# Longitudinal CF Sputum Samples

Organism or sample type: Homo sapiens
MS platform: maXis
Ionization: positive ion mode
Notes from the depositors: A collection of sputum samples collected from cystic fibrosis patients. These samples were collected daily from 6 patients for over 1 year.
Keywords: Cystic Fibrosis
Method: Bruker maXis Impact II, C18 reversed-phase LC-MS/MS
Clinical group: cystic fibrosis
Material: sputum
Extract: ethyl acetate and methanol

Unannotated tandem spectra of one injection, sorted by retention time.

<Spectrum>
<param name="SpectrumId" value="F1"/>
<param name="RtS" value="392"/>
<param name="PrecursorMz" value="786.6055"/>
<productMz>86.095 184.073 185.074 267.263 339.290 352.280 603.537 604.531 605.550 606.552 724.487</productMz>
<y>4 82 5 7 9 7 24 8 100 13 4</y>
</Spectrum>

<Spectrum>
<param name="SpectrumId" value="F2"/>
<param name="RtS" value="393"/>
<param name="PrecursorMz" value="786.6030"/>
<productMz>184.072 265.251 339.286 341.312 352.283 603.531 604.537 605.549 605.677 606.549</productMz>
<y>100 9 10 5 5 24 17 95 4 11</y>
</Spectrum>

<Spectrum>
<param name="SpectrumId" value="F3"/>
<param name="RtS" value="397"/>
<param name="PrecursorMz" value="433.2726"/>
<productMz>95.084 116.018 116.054 118.089 130.048 133.058 144.011 162.021 213.976 216.992 226.253 239.261 241.199 284.242 285.243 330.245 370.240 387.271</productMz>
<y>8 7 11 8 10 7 12 20 8 7 26 8 7 100 16 7 12 18</y>
</Spectrum>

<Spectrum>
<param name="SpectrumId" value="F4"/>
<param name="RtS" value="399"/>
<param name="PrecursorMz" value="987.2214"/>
<productMz>159.092 261.175 312.059 339.287 342.143 358.174 359.178 398.247 462.295 463.303 464.309 469.224 606.548 635.386 779.545 814.834 827.349 893.439</productMz>
<y>8 12 8 26 8 100 21 9 58 19 9 9 8 9 9 9 8 8</y>
</Spectrum>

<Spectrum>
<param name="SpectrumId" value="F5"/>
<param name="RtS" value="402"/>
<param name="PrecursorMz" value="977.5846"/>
<productMz>216.066 313.273 314.278 339.284 340.291 436.283 437.287 454.293 455.295 476.273 496.331 518.314</productMz>
<y>4 49 5 28 5 15 6 100 32 6 7 7</y>
</Spectrum>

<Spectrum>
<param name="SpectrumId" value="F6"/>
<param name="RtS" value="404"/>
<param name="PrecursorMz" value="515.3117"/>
<productMz>104.105 146.981 313.271 459.247 460.252 478.329 485.774 515.308</productMz>
<y>36 5 8 100 5 8 4 11</y>
</Spectrum>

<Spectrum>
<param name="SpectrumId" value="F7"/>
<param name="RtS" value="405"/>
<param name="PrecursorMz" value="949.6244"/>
<productMz>104.106 184.075 496.339 497.344 498.340 518.326</productMz>
<y>8 6 100 23 4 19</y>
</Spectrum>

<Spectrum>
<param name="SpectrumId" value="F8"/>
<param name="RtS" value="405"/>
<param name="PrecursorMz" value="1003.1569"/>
<productMz>339.290 480.310 496.340 497.348 518.319 519.325 522.353</productMz>
<y>9 20 28 9 100 30 8</y>
</Spectrum>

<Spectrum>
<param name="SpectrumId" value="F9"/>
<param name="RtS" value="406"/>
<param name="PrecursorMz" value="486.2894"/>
<productMz>98.983 155.010 173.018 313.272 314.277</productMz>
<y>10 17 5 100 23</y>
</Spectrum>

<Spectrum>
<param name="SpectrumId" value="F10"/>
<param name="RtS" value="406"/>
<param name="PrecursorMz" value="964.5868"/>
<productMz>313.276 339.288 340.290 341.299 480.306 481.311</productMz>
<y>4 100 29 5 27 7</y>
</Spectrum>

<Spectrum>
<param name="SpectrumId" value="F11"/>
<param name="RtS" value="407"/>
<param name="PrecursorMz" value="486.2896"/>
<productMz>98.982 155.009 173.020 313.272 314.277 315.279</productMz>
<y>7 16 5 100 30 5</y>
</Spectrum>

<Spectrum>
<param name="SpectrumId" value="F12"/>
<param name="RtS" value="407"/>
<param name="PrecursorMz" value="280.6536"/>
<productMz>86.095 124.998 136.927 149.010 180.959 184.073 190.961 192.955 208.967 210.965 212.998 218.967 224.130 228.975 231.012 240.098 241.103 246.992</productMz>
<y>13 55 26 15 25 100 89 36 11 23 15 10 21 28 12 47 13 28</y>
</Spectrum>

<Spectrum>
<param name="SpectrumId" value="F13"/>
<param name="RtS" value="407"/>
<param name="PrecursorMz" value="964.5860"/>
<productMz>184.069 313.272 339.288 340.291 480.306 481.317 522.350 523.356 544.331 545.335</productMz>
<y>7 13 100 19 29 8 11 5 14 5</y>
</Spectrum>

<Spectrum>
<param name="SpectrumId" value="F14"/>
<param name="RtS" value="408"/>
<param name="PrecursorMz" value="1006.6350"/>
<productMz>184.073 339.289 352.281 420.262 496.338 506.289 522.353 523.356 524.297 524.364 525.308 529.254 544.332 545.342 616.176</productMz>
<y>56 19 5 5 7 4 100 28 10 7 7 4 6 7 5</y>
</Spectrum>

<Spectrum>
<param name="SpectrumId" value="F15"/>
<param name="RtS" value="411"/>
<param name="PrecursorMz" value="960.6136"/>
<productMz>339.289 340.293 462.298 463.299 480.307 481.310 482.361 483.363</productMz>
<y>33 8 19 8 100 30 31 7</y>
</Spectrum>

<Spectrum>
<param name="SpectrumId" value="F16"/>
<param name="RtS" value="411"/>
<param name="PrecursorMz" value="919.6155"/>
<productMz>104.104 284.289 339.290 340.292 397.265 419.255 420.305 438.296 439.311 440.309 462.302 463.294 480.307 481.313 482.362 483.362 544.336 655.567</productMz>
<y>5 5 50 21 7 7 6 41 7 22 23 8 100 25 46 9 7 4</y>
</Spectrum>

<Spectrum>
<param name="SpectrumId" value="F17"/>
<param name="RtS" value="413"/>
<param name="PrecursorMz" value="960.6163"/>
<productMz>184.072 339.289 438.298 462.294 480.306 481.308 482.359 522.355 523.358 524.360</productMz>
<y>6 10 6 6 29 6 16 100 28 5</y>
</Spectrum>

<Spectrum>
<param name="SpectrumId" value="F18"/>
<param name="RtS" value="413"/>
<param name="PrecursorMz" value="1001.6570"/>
<productMz>104.106 184.072 482.361 522.356 523.359 524.359</productMz>
<y>5 4 22 100 28 5</y>
</Spectrum>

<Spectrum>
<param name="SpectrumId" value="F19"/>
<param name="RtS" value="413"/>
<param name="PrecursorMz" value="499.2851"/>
<productMz>104.104 184.073 246.986 258.112 266.281 284.293 339.284 433.199 441.234 443.250 451.211 452.216 459.246 460.259 475.210 476.211 477.777 496.338</productMz>
<y>41 73 12 12 19 25 14 23 10 9 17 8 100 9 17 8 14 13</y>
</Spectrum>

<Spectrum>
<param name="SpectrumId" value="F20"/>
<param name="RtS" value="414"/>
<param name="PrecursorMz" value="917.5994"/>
<productMz>104.107 339.288 340.293 364.260 438.296 439.312 462.294 480.342 481.345 482.355 483.359 522.355 544.335 655.576</productMz>
<y>8 20 5 4 17 5 7 100 23 18 5 6 14 5</y>
</Spectrum>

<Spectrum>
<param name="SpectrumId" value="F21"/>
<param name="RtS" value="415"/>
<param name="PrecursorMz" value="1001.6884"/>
<productMz>104.105 274.085 339.285 366.134 480.346 481.349 482.356 486.258 488.308 502.329 504.353 522.356 523.359 524.366 544.326 545.350 583.430 1001.697</productMz>
<y>10 14 11 14 49 25 28 9 13 10 13 100 28 10 11 13 8 26</y>
</Spectrum>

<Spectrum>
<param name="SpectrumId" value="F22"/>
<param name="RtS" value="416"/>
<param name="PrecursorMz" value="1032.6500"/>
<productMz>184.072 339.289 522.354 522.487 523.355 524.289 524.360</productMz>
<y>13 19 100 4 36 9 11</y>
</Spectrum>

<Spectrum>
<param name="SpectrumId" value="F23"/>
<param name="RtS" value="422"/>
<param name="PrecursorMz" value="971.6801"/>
<productMz>104.106 365.299 464.313 506.344 508.273 508.374 509.380 510.380</productMz>
<y>10 6 12 6 7 100 27 6</y>
</Spectrum>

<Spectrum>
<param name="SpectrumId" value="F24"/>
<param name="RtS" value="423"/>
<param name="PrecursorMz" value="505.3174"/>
<productMz>104.105 124.999 184.073 240.096 334.305 365.302 366.305</productMz>
<y>100 8 49 11 6 50 8</y>
</Spectrum>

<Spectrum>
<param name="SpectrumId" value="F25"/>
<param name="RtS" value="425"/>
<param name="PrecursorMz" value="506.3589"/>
<productMz>86.095 104.105 124.997 181.024 184.072 185.068 240.098 506.360</productMz>
<y>11 52 34 25 100 4 29 60</y>
</Spectrum>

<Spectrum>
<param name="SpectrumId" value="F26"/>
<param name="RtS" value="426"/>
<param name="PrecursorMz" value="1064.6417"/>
<productMz>173.018 184.060 198.056 341.319 387.206 464.310 465.312 466.328 508.395 537.534 605.276 605.547 611.295 653.878 668.750 721.595 812.469 837.651</productMz>
<y>6 6 7 8 6 100 24 12 6 6 7 11 6 6 9 6 9 6</y>
</Spectrum>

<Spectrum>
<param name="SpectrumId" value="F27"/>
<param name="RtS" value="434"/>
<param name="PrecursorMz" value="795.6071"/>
<productMz>184.073 185.077 341.302 606.549 607.551 795.609</productMz>
<y>100 7 6 15 11 4</y>
</Spectrum>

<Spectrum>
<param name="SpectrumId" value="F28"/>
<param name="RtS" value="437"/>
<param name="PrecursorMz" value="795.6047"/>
<productMz>184.072 605.546 606.552 607.555 608.556</productMz>
<y>100 6 29 15 5</y>
</Spectrum>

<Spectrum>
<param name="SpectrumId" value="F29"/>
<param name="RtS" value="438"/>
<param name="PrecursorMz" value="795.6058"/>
<productMz>184.072 185.076 605.549 606.551 607.554 608.559 653.545 655.557</productMz>
<y>100 8 7 29 16 6 5 4</y>
</Spectrum>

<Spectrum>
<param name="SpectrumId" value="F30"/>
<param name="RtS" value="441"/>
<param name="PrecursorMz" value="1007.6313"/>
<productMz>341.304 342.308 464.315 482.323 483.325 526.299</productMz>
<y>23 9 20 100 30 6</y>
</Spectrum>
